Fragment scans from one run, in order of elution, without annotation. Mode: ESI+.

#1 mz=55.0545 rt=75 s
53.0025:19 53.0389:37 55.0545:100

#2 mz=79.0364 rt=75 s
56.9650:100 58.5048:5 67.5099:24 76.5151:28

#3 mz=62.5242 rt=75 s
50.5161:5 58.9980:24 59.5213:100 59.9988:5 60.0217:18 60.5201:10

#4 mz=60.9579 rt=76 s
56.9650:13 60.9579:100

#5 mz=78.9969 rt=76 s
56.9650:100 58.5048:5 67.5099:22 76.5151:28

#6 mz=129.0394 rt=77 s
69.9829:21 83.0142:22 86.9926:13 87.9933:50 101.0251:100 105.0032:26 106.0039:100 111.0094:12 119.0364:44 124.0146:26

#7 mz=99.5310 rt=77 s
56.9650:7 58.9980:80 77.0083:40 82.0137:100 95.0188:5

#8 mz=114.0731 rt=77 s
72.0808:4 72.9371:100 73.0468:5 90.9476:69 91.0573:19 108.9582:17

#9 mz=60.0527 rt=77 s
50.0538:1 54.0059:1 56.9650:2 60.0527:100

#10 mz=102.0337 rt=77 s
60.0446:12 60.9579:12 60.9955:100 78.9970:15 79.0058:91 84.0112:45 84.9595:11 87.0677:22 97.0075:99 97.0164:24

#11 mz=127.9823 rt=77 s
68.9822:32 82.0137:33 86.9926:63 100.0242:100 105.0032:87 110.0084:14 118.0347:40 123.0137:15

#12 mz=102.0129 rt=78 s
60.0446:12 60.9579:12 60.9955:100 78.9971:11 79.0059:86 84.0113:42 87.0678:22 97.0075:96 97.0165:22 100.0242:9

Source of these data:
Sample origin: Homo sapiens
Material: serum
Method: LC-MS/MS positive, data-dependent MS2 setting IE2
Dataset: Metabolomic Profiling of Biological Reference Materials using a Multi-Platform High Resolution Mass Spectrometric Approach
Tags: Metabolomics, Biofluid
